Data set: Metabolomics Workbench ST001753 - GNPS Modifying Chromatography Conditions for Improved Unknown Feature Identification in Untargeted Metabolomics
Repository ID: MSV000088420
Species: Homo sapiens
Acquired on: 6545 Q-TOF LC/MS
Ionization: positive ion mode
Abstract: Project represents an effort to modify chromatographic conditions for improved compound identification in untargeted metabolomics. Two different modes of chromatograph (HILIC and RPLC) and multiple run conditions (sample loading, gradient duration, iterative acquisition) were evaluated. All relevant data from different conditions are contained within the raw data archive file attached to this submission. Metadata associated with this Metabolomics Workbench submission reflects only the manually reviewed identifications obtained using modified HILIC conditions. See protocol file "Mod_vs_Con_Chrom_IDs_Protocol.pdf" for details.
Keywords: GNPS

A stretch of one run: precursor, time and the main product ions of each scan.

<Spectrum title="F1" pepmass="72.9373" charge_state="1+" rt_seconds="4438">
<mass>72.937 55.934 45.054 45.033 54.033 43.018 55.017 57.056 41.038 45.015</mass>
<height>1.00 0.41 0.30 0.24 0.18 0.16 0.14 0.11 0.09 0.09</height>
</Spectrum>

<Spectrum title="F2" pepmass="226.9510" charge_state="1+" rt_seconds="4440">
<mass>90.976 167.019 137.008 197.026 151.012 83.083</mass>
<height>1.00 0.24 0.10 0.07 0.05 0.04</height>
</Spectrum>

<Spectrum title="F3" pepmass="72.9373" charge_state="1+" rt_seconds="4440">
<mass>55.935 45.034 44.050 72.936 41.039 43.018 43.038 42.010 42.033 43.329</mass>
<height>1.00 0.53 0.45 0.41 0.32 0.24 0.20 0.17 0.11 0.07</height>
</Spectrum>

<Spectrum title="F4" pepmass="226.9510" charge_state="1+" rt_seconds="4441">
<mass>90.976 167.018 123.077 123.891 166.962 149.094 190.998 197.026 173.087 137.003</mass>
<height>1.00 0.19 0.10 0.07 0.05 0.04 0.04 0.04 0.04 0.03</height>
</Spectrum>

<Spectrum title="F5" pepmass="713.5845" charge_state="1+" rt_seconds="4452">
<mass>713.585 345.238 524.475 308.881 448.845 90.976 136.118 165.165 545.214 226.950</mass>
<height>1.00 0.12 0.02 0.01 0.01 0.01 0.01 0.01 0.01 0.01</height>
</Spectrum>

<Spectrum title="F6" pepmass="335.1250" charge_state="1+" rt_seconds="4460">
<mass>335.123 90.976 119.085 263.032 147.115 47.061 258.989 179.139 209.064 288.825</mass>
<height>1.00 0.15 0.14 0.11 0.10 0.06 0.06 0.06 0.06 0.03</height>
</Spectrum>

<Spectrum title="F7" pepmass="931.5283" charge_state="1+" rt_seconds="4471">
<mass>931.528 286.990 854.088 795.990 916.727 598.544 226.948 523.838 625.271 485.203</mass>
<height>1.00 0.05 0.04 0.03 0.03 0.03 0.02 0.02 0.02 0.02</height>
</Spectrum>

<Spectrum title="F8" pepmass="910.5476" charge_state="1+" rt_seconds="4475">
<mass>910.548 283.018 284.020 628.526 650.518 135.079 46.064 808.539 226.948 680.911</mass>
<height>1.00 0.16 0.07 0.04 0.03 0.03 0.03 0.03 0.02 0.02</height>
</Spectrum>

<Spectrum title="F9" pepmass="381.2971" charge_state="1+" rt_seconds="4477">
<mass>381.296 90.978 176.921 73.039 253.065 308.221 90.018 221.224 136.048 275.839</mass>
<height>1.00 0.46 0.43 0.28 0.26 0.22 0.21 0.20 0.13 0.03</height>
</Spectrum>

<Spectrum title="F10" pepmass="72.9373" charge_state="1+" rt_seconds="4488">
<mass>44.050 72.937 55.934 45.033 45.016 46.064 44.176 42.033 43.017</mass>
<height>1.00 0.75 0.74 0.58 0.22 0.15 0.05 0.05 0.04</height>
</Spectrum>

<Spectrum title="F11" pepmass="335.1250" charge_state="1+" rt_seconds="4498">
<mass>335.123 57.069 194.859 228.982 260.901 286.796 273.220 199.143 184.144 279.063</mass>
<height>1.00 0.35 0.29 0.12 0.12 0.10 0.09 0.07 0.06 0.02</height>
</Spectrum>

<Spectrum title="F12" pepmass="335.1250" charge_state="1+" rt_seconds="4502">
<mass>335.125 91.055 205.081 317.142 261.924 247.173 268.011 45.033 303.227 268.039</mass>
<height>1.00 0.25 0.13 0.11 0.09 0.09 0.08 0.05 0.04 0.02</height>
</Spectrum>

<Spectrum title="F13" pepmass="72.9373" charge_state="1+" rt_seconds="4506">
<mass>72.937 55.934 41.039 45.053 45.034 44.049 57.058 44.233 41.076 45.278</mass>
<height>1.00 0.60 0.48 0.25 0.21 0.16 0.11 0.03 0.02 0.01</height>
</Spectrum>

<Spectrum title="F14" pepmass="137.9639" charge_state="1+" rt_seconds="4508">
<mass>64.977 110.065 52.948 94.063 108.041 96.894 65.016</mass>
<height>1.00 0.52 0.35 0.33 0.15 0.05 0.04</height>
</Spectrum>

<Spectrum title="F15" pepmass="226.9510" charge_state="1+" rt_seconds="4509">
<mass>90.976 167.015 147.008 158.905 51.938 109.963 167.053 100.110 61.039 151.005</mass>
<height>1.00 0.16 0.12 0.12 0.09 0.07 0.07 0.07 0.04 0.04</height>
</Spectrum>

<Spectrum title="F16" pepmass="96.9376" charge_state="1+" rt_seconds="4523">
<mass>55.053 77.038 69.043 55.944</mass>
<height>1.00 0.58 0.48 0.10</height>
</Spectrum>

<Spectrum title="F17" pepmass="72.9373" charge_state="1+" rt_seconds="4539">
<mass>44.050 55.935 45.034 72.937 42.035 56.050 41.039 70.064 44.996 43.017</mass>
<height>1.00 0.63 0.63 0.54 0.37 0.25 0.20 0.13 0.13 0.10</height>
</Spectrum>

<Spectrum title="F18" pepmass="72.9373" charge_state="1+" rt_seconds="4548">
<mass>44.050 72.937 45.034 57.057 55.934 45.051 58.024 43.017 43.043 45.017</mass>
<height>1.00 0.40 0.31 0.12 0.10 0.09 0.07 0.06 0.06 0.05</height>
</Spectrum>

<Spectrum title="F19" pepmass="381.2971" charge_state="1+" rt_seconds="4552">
<mass>43.018 158.961 184.906 106.964 181.081 64.976 179.974 224.874 263.138 90.059</mass>
<height>1.00 0.77 0.63 0.58 0.56 0.42 0.42 0.31 0.28 0.24</height>
</Spectrum>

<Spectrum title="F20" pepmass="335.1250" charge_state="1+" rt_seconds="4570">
<mass>335.122 91.053 257.996 212.858 258.985 274.182 258.033 304.901 279.058</mass>
<height>1.00 0.36 0.24 0.08 0.08 0.06 0.02 0.02 0.02</height>
</Spectrum>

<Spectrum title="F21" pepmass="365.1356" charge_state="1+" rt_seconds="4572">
<mass>365.135 100.110 219.839 175.866 203.050 76.995 185.039 270.873 81.034 219.139</mass>
<height>1.00 0.26 0.19 0.14 0.14 0.13 0.13 0.11 0.08 0.07</height>
</Spectrum>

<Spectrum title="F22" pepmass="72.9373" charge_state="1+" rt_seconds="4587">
<mass>44.049 72.937 45.034 55.935 42.034 44.997 45.053 43.017 41.038</mass>
<height>1.00 0.80 0.60 0.34 0.24 0.13 0.13 0.11 0.10</height>
</Spectrum>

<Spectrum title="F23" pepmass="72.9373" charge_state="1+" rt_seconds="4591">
<mass>44.050 72.936 55.934 45.034 42.035 45.015 55.054</mass>
<height>1.00 0.64 0.47 0.35 0.09 0.07 0.03</height>
</Spectrum>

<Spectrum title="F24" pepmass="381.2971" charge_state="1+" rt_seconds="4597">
<mass>61.040 123.079 253.138 251.156 247.090 349.195 148.081 90.974 76.998 100.111</mass>
<height>1.00 0.66 0.64 0.59 0.58 0.57 0.44 0.39 0.29 0.29</height>
</Spectrum>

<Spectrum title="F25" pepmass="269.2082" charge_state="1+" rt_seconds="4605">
<mass>57.069 269.207 84.079 61.038 64.976 149.134 175.011 176.872 83.088 109.067</mass>
<height>1.00 0.97 0.64 0.58 0.45 0.20 0.14 0.09 0.03 0.03</height>
</Spectrum>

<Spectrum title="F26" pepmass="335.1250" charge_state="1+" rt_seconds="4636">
<mass>335.127 256.869 273.797 317.209 317.158 64.975 225.036 90.974 260.001 255.227</mass>
<height>1.00 0.34 0.24 0.20 0.19 0.18 0.18 0.17 0.13 0.13</height>
</Spectrum>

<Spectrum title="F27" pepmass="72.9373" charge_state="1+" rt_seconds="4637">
<mass>55.935 44.050 72.936 41.038 45.033 44.996 58.059 46.063 42.999 57.053</mass>
<height>1.00 0.81 0.37 0.20 0.16 0.11 0.10 0.07 0.07 0.05</height>
</Spectrum>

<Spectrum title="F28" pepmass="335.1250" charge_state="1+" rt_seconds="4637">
<mass>335.126 219.095 198.901 241.154 295.191 258.986 100.110 199.035 89.058 87.982</mass>
<height>1.00 0.13 0.11 0.11 0.10 0.08 0.07 0.03 0.03 0.03</height>
</Spectrum>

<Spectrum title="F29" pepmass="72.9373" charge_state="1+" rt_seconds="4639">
<mass>44.050 72.937 55.935 45.033 43.018 56.025 41.038 56.935 44.076</mass>
<height>1.00 0.57 0.26 0.25 0.07 0.05 0.05 0.03 0.02</height>
</Spectrum>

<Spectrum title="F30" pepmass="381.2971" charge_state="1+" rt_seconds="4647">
<mass>381.297 325.212 363.235 146.912 240.795 237.119 269.137 245.081 320.229 264.147</mass>
<height>1.00 0.60 0.38 0.34 0.32 0.31 0.26 0.26 0.22 0.20</height>
</Spectrum>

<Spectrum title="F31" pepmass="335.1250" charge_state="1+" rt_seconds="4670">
<mass>335.122 292.292 190.009 200.889 269.179 91.051 231.203 169.871 225.156 219.166</mass>
<height>1.00 0.10 0.10 0.10 0.10 0.09 0.08 0.07 0.06 0.06</height>
</Spectrum>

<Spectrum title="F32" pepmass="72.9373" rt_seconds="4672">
<mass>72.937 45.034 45.053 55.934 42.033 44.049 43.017 42.999 44.997</mass>
<height>1.00 0.81 0.32 0.28 0.21 0.15 0.09 0.04 0.04</height>
</Spectrum>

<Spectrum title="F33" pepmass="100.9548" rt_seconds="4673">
<mass>72.937 44.050 55.935 56.057 45.053 56.944 72.081 67.937 85.087</mass>
<height>1.00 0.30 0.19 0.07 0.07 0.07 0.04 0.04 0.02</height>
</Spectrum>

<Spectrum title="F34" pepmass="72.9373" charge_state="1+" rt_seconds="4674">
<mass>44.050 55.935 72.938 45.034 41.040 42.034 44.013 43.037 42.999 53.938</mass>
<height>1.00 0.49 0.29 0.29 0.21 0.18 0.16 0.09 0.08 0.08</height>
</Spectrum>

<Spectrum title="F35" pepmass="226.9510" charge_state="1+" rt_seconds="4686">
<mass>90.977 197.027 167.017 168.978 73.038 137.007 72.077 99.076 64.978</mass>
<height>1.00 0.16 0.14 0.06 0.05 0.04 0.04 0.02 0.02</height>
</Spectrum>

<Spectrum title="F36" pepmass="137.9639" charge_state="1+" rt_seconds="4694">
<mass>121.026 82.073 103.053 120.044 121.074</mass>
<height>1.00 0.65 0.64 0.19 0.05</height>
</Spectrum>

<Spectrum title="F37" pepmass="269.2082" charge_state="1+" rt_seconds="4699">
<mass>269.208 73.040 168.858 64.977 55.053 193.925 224.990 51.939 57.068 138.931</mass>
<height>1.00 0.91 0.34 0.31 0.21 0.18 0.13 0.12 0.09 0.08</height>
</Spectrum>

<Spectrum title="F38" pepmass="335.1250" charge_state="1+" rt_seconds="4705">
<mass>335.124 279.059 91.053 277.181 258.988 62.990 154.987 288.003 290.000 147.078</mass>
<height>1.00 0.33 0.33 0.25 0.23 0.22 0.20 0.16 0.14 0.09</height>
</Spectrum>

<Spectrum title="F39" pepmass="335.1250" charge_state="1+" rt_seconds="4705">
<mass>335.124 91.052 288.986 74.031 303.064 258.997 46.064 215.810 71.086 303.959</mass>
<height>1.00 0.35 0.20 0.19 0.13 0.13 0.12 0.11 0.06 0.04</height>
</Spectrum>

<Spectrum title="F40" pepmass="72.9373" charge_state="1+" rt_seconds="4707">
<mass>72.937 44.050 55.936 45.034 43.037 43.018 57.058 44.998 55.053 45.289</mass>
<height>1.00 0.37 0.25 0.19 0.13 0.11 0.08 0.04 0.03 0.03</height>
</Spectrum>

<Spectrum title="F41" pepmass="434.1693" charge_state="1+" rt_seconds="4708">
<mass>237.079 163.061 238.080 150.025 281.046 207.070 281.822 108.046 90.977 57.069</mass>
<height>1.00 0.24 0.17 0.08 0.06 0.05 0.04 0.03 0.03 0.03</height>
</Spectrum>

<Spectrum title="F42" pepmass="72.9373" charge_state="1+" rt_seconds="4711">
<mass>55.935 45.034 72.937 44.050 43.001 44.996 43.017 55.053 58.060 53.373</mass>
<height>1.00 0.49 0.49 0.37 0.10 0.08 0.06 0.03 0.03 0.03</height>
</Spectrum>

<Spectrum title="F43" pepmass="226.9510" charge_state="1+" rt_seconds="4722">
<mass>90.977 57.070 114.126 112.989 165.000 167.014 136.951 151.007 91.055 97.062</mass>
<height>1.00 0.12 0.11 0.10 0.05 0.05 0.05 0.04 0.04 0.02</height>
</Spectrum>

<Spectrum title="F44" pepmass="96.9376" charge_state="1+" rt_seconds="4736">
<mass>68.981 77.037 80.055 64.978 41.040 55.053 77.057 54.044</mass>
<height>1.00 0.57 0.50 0.35 0.09 0.07 0.06 0.03</height>
</Spectrum>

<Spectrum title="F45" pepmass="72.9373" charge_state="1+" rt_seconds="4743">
<mass>44.050 72.937 41.039 55.933 42.034 70.066 45.034 55.054 43.017 57.056</mass>
<height>1.00 0.64 0.40 0.17 0.17 0.17 0.16 0.12 0.10 0.09</height>
</Spectrum>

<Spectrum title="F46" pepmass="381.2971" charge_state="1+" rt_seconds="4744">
<mass>73.038 381.296 177.085 349.226 346.211 265.318 321.185 75.108 69.071 365.908</mass>
<height>1.00 0.78 0.75 0.49 0.33 0.20 0.19 0.18 0.10 0.09</height>
</Spectrum>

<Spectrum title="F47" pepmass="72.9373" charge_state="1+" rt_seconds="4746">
<mass>72.937 45.034 55.935 44.049 44.996 42.999 71.067 43.016 56.049 45.053</mass>
<height>1.00 0.43 0.33 0.24 0.12 0.09 0.09 0.08 0.08 0.06</height>
</Spectrum>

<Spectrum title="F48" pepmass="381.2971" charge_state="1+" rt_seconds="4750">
<mass>381.294 258.807 351.223 90.977 165.927 328.301 279.103 265.136 152.101 265.086</mass>
<height>1.00 0.48 0.25 0.22 0.17 0.16 0.15 0.15 0.13 0.13</height>
</Spectrum>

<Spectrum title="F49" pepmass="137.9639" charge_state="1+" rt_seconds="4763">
<mass>55.016 81.934 65.938 97.072 51.938 118.022 109.049 110.094</mass>
<height>1.00 0.78 0.45 0.22 0.22 0.22 0.10 0.07</height>
</Spectrum>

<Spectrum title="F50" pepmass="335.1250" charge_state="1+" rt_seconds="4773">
<mass>335.127 229.079 175.888 284.896 118.084 289.143 109.060 228.974 99.043 290.964</mass>
<height>1.00 0.30 0.26 0.19 0.19 0.11 0.09 0.09 0.09 0.08</height>
</Spectrum>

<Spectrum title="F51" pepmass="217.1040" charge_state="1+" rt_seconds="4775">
<mass>140.870 217.102 155.854 55.933 111.868 184.949 185.861 84.936 86.990 184.856</mass>
<height>1.00 0.97 0.39 0.38 0.33 0.33 0.32 0.26 0.14 0.05</height>
</Spectrum>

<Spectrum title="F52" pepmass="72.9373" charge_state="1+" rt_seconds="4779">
<mass>44.050 72.937 42.034 43.054 55.934 57.056 45.053 58.022 58.041 43.034</mass>
<height>1.00 0.84 0.32 0.28 0.21 0.19 0.12 0.10 0.10 0.08</height>
</Spectrum>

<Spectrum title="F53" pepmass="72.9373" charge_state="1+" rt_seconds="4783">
<mass>42.034 44.049 72.937 55.934 45.034 43.018 58.040 43.028 70.066 57.057</mass>
<height>1.00 0.91 0.88 0.64 0.63 0.29 0.29 0.24 0.18 0.11</height>
</Spectrum>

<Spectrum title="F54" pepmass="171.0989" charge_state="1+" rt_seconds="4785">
<mass>97.938 53.947 93.973 96.938 52.940 79.949 111.079 98.945 55.053 67.053</mass>
<height>1.00 0.50 0.39 0.27 0.26 0.26 0.21 0.20 0.18 0.17</height>
</Spectrum>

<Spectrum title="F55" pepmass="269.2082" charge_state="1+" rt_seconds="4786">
<mass>58.063 163.108 177.920 90.975 182.147 111.960 237.988 64.977 158.005 140.944</mass>
<height>1.00 0.88 0.85 0.83 0.57 0.52 0.44 0.32 0.32 0.32</height>
</Spectrum>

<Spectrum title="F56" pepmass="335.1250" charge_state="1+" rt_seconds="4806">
<mass>335.126 90.973 56.942 197.987 258.987 289.787 201.100 267.100 133.079 71.085</mass>
<height>1.00 0.26 0.24 0.23 0.15 0.15 0.10 0.10 0.08 0.08</height>
</Spectrum>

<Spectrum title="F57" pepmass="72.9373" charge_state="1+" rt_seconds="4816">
<mass>72.937 45.034 55.934 44.049 51.415 41.039 56.197 44.181 43.582 43.033</mass>
<height>1.00 0.60 0.48 0.38 0.17 0.16 0.03 0.03 0.02 0.02</height>
</Spectrum>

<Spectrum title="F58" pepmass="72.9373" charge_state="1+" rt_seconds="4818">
<mass>45.034 44.050 72.937 55.935 41.040 45.051 44.013 43.017 70.063 44.021</mass>
<height>1.00 0.73 0.57 0.47 0.34 0.17 0.07 0.04 0.03 0.02</height>
</Spectrum>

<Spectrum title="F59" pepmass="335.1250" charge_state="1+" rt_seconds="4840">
<mass>335.121 303.226 317.203 256.913 83.920 144.077 89.060 299.202 88.976 180.038</mass>
<height>1.00 0.26 0.24 0.16 0.13 0.07 0.07 0.06 0.05 0.05</height>
</Spectrum>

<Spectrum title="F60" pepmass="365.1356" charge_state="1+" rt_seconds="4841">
<mass>365.134 245.140 307.263 83.084 64.977 333.204 261.865 263.125 253.045 185.044</mass>
<height>1.00 0.15 0.11 0.11 0.10 0.06 0.06 0.06 0.05 0.05</height>
</Spectrum>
